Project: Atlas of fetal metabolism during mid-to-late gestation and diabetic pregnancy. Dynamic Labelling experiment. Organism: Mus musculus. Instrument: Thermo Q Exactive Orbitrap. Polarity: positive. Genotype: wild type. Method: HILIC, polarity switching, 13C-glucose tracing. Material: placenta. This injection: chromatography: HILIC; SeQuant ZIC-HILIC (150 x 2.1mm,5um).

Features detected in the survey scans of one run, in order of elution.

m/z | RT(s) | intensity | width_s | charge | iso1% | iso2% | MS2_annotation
79.0218 | 60 | 9.2e5 | 26 | - | - | - |
79.0217 | 73 | 1.0e6 | 115 | - | - | - |
219.1742 | 100 | 4.7e5 | 12 | - | - | - |
625.5138 | 103 | 1.6e6 | 14 | 1 | 41 | - |
623.4982 | 103 | 1.1e6 | 14 | - | - | - |
435.3938 | 103 | 9.0e5 | 12 | 1 | 38 | - |
639.4927 | 103 | 8.2e5 | 12 | 1 | 43 | - |
433.3781 | 103 | 7.9e5 | 14 | 1 | 26 | - |
641.5090 | 103 | 7.6e5 | 14 | - | - | - |
468.3678 | 103 | 7.0e5 | 12 | - | - | - |
154.1225 | 103 | 6.3e5 | 17 | - | - | - |
607.5037 | 103 | 5.2e5 | 14 | - | - | - |
171.1490 | 103 | 4.9e5 | 30 | - | - | - |
485.2885 | 103 | 4.4e5 | 12 | - | - | - |
657.5035 | 103 | 4.4e5 | 14 | - | - | - |
621.4819 | 103 | 4.2e5 | 12 | - | - | - |
454.3518 | 103 | 4.0e5 | 12 | - | - | - |
637.4768 | 103 | 3.5e5 | 14 | - | - | - |
451.3886 | 103 | 3.1e5 | 12 | - | - | - |
655.4868 | 103 | 3.1e5 | 14 | - | - | - |
663.4524 | 103 | 3.1e5 | 12 | - | - | - |
627.5297 | 103 | 3.0e5 | 12 | - | - | - |
605.4881 | 103 | 2.8e5 | 14 | - | - | - |
653.4720 | 103 | 2.6e5 | 9 | - | - | - |
421.3780 | 103 | 2.5e5 | 12 | - | - | - |
419.3620 | 103 | 2.4e5 | 12 | - | - | - |
482.3465 | 103 | 2.4e5 | 12 | - | - | - |
576.4973 | 103 | 2.3e5 | 9 | - | - | - |
419.3146 | 103 | 2.3e5 | 9 | - | - | - |
591.5083 | 103 | 2.1e5 | 12 | - | - | - |
484.3626 | 103 | 2.1e5 | 14 | - | - | - |
466.3522 | 103 | 1.9e5 | 9 | - | - | - |
282.2785 | 105 | 3.8e8 | 11 | 1 | 20 | 2 |
563.5499 | 105 | 5.4e7 | 11 | 1 | 39 | - |
284.2941 | 105 | 1.7e7 | 11 | 1 | 20 | - |
265.2522 | 105 | 1.0e7 | 11 | 1 | 20 | - |
172.1330 | 105 | 1.0e7 | 24 | 1 | 9 | - | C9H18NO2+
561.5342 | 105 | 9.7e6 | 11 | 1 | 43 | - |
170.1173 | 105 | 7.2e6 | 14 | 1 | 8 | - |
109.1014 | 105 | 6.0e6 | 14 | 1 | 8 | - | C8H13+
565.5643 | 105 | 5.2e6 | 11 | - | - | - |
155.1065 | 105 | 4.4e6 | 24 | 1 | 9 | - | C9H15O2+
153.0908 | 105 | 4.4e6 | 11 | 1 | 9 | - |
135.0803 | 105 | 3.9e6 | 11 | - | - | - |
188.1279 | 105 | 3.9e6 | 11 | 1 | 8 | - |
247.2417 | 105 | 3.3e6 | 11 | 1 | 21 | - |
118.0652 | 105 | 2.2e6 | 14 | - | - | - |
782.5675 | 105 | 2.1e6 | 17 | 1 | 47 | 26 |
125.0961 | 105 | 2.1e6 | 11 | - | - | - |
107.0858 | 105 | 2.0e6 | 11 | - | - | - |
310.3096 | 105 | 1.9e6 | 11 | - | - | - |
611.5343 | 105 | 1.6e6 | 11 | - | - | - |
481.3625 | 105 | 1.6e6 | 14 | 1 | 28 | - |
198.1850 | 105 | 1.4e6 | 14 | - | - | - |
184.1694 | 105 | 1.3e6 | 14 | - | - | - |
449.3727 | 105 | 1.2e6 | 14 | 1 | 25 | - |
212.2006 | 105 | 1.1e6 | 14 | - | - | - |
182.1538 | 105 | 1.0e6 | 14 | - | - | - |
114.0915 | 105 | 1.0e6 | 14 | - | - | - |
152.1068 | 105 | 1.0e6 | 14 | - | - | - |
559.5189 | 105 | 9.8e5 | 11 | - | - | - |
123.1169 | 105 | 9.6e5 | 14 | - | - | - |
483.3783 | 105 | 9.5e5 | 14 | 1 | 38 | - |
609.5191 | 105 | 9.4e5 | 14 | 1 | 37 | - |
467.3834 | 105 | 9.4e5 | 11 | 1 | 28 | - |
111.0806 | 105 | 8.8e5 | 14 | - | - | - |
128.1070 | 105 | 8.2e5 | 14 | - | - | - |
226.2162 | 105 | 8.0e5 | 11 | - | - | - |
465.3677 | 105 | 8.0e5 | 14 | 1 | 19 | - |
70.5689 | 105 | 7.6e5 | 8 | - | - | - |
117.0700 | 105 | 7.2e5 | 11 | - | - | - |
119.0856 | 105 | 7.2e5 | 20 | - | - | - |
806.5669 | 105 | 7.2e5 | 14 | 1 | 53 | - |
121.1013 | 105 | 7.1e5 | 20 | - | - | - |
171.1013 | 105 | 6.7e5 | 14 | - | - | - |
137.0959 | 105 | 6.6e5 | 24 | - | - | - |
163.1479 | 105 | 6.5e5 | 14 | - | - | - |
732.5522 | 105 | 6.4e5 | 14 | 1 | 23 | - |
312.3252 | 105 | 5.8e5 | 11 | - | - | - |
435.3570 | 105 | 5.7e5 | 14 | 1 | 32 | - |
93.0703 | 105 | 5.3e5 | 11 | - | - | - |
165.1273 | 105 | 5.3e5 | 17 | - | - | - |
95.0857 | 105 | 5.2e5 | 12 | - | - | - |
240.2318 | 105 | 5.2e5 | 11 | - | - | - |
808.5819 | 105 | 5.0e5 | 17 | 1 | 35 | - |
174.1123 | 105 | 4.8e5 | 14 | - | - | - |
485.3942 | 105 | 4.7e5 | 14 | - | - | - |
151.1116 | 105 | 4.4e5 | 20 | - | - | - |
124.1121 | 105 | 4.3e5 | 17 | - | - | - |
453.3670 | 105 | 4.3e5 | 14 | - | - | - |
495.3785 | 105 | 4.1e5 | 14 | 1 | 32 | - |
149.0960 | 105 | 3.8e5 | 30 | - | - | - |
175.1116 | 105 | 3.5e5 | 17 | - | - | - |
342.2629 | 105 | 3.4e5 | 14 | - | - | - |
463.3520 | 105 | 3.1e5 | 14 | - | - | - |
313.2115 | 105 | 3.0e5 | 33 | - | - | - |
91.0546 | 105 | 3.0e5 | 11 | - | - | - |
497.3941 | 105 | 2.9e5 | 11 | - | - | - |
127.1117 | 105 | 2.8e5 | 23 | - | - | - |
513.3896 | 105 | 2.7e5 | 11 | - | - | - |
